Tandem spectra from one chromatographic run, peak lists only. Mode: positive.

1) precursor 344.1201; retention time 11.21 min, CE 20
m/z 123.044 149; 136.074 202; 165.053 164; 280.118 222; 308.113 316; 326.125 1000

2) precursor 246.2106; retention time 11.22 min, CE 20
m/z 88.075 1000

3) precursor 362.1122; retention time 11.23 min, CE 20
m/z 169.051 1000

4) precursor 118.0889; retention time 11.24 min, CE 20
m/z 118.086 1000

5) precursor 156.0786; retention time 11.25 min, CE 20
m/z 98.976 626; 110.071 1000

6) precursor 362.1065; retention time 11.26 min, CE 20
m/z 169.049 1000

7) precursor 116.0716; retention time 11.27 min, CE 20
m/z 70.066 1000; 72.081 674

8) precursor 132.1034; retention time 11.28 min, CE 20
m/z 86.097 1000

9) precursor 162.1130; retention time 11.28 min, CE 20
m/z 162.112 1000

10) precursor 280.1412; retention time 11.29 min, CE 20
m/z 72.081 276; 98.976 434; 216.123 475; 244.117 309; 246.095 270; 260.112 306; 262.129 1000

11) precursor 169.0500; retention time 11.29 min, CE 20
m/z 83.061 250; 96.068 324; 109.076 235; 124.087 1000

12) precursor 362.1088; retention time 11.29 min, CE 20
m/z 169.049 1000

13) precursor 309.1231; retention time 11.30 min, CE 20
m/z 81.033 205; 84.045 254; 97.029 720; 130.050 846; 142.051 135; 147.076 161; 192.064 143; 208.059 295; 225.088 336; 238.070 146; 273.108 1000; 291.118 601; 292.120 137

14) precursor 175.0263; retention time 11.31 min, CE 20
m/z 118.086 1000

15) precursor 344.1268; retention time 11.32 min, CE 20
m/z 136.075 144; 280.117 209; 308.111 209; 326.124 1000; 344.129 142

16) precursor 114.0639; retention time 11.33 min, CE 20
m/z 70.066 1000

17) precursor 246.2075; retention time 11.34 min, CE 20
m/z 246.206 1000

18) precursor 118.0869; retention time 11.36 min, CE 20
m/z 72.081 282; 118.086 1000

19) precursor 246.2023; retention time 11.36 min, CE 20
m/z 88.075 1000

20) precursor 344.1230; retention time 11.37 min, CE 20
m/z 148.077 196; 165.054 221; 308.111 210; 326.123 1000; 327.127 274

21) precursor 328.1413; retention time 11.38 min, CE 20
m/z 120.080 376; 310.128 1000

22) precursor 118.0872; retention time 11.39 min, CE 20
m/z 118.086 1000

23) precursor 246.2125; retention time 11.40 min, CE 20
m/z 246.205 1000

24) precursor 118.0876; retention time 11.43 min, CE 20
m/z 118.087 1000

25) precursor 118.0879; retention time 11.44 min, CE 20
m/z 118.087 1000

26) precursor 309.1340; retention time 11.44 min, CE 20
m/z 84.044 195; 97.029 484; 130.050 947; 142.050 205; 208.061 481; 225.088 537; 273.107 1000; 274.110 285; 291.119 615

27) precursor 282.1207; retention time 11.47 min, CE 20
m/z 216.121 570; 262.129 1000

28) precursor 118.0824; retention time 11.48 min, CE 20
m/z 118.086 1000

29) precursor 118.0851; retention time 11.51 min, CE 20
m/z 118.086 1000

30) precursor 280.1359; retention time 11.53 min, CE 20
m/z 98.975 611; 216.122 537; 260.112 496; 262.128 1000

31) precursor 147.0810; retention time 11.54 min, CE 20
m/z 84.044 1000; 130.050 322

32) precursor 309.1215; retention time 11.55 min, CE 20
m/z 97.028 624; 130.050 1000; 208.059 357; 225.085 295; 256.080 226; 273.106 816; 291.117 519

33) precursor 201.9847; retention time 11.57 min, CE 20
m/z 120.012 1000

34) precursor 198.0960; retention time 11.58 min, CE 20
m/z 98.975 1000

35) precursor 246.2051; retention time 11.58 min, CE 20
m/z 88.076 221; 246.206 1000

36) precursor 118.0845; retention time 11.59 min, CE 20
m/z 118.087 1000

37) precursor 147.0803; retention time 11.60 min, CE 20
m/z 84.044 1000; 130.049 384

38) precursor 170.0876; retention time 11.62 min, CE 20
m/z 96.068 284; 97.076 299; 109.076 278; 124.087 1000; 170.091 277

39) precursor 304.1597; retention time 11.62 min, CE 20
m/z 304.160 1000

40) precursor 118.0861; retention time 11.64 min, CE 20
m/z 118.086 1000

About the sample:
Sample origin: Homo sapiens
Acquired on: Bruker Impact II QqTOF
Material: serum
Method: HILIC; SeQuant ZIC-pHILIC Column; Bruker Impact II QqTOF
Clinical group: compensated NAFLD-related cirrhosis
This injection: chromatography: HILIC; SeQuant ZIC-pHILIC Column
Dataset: Cirrhosis-related metabolomics study
Repository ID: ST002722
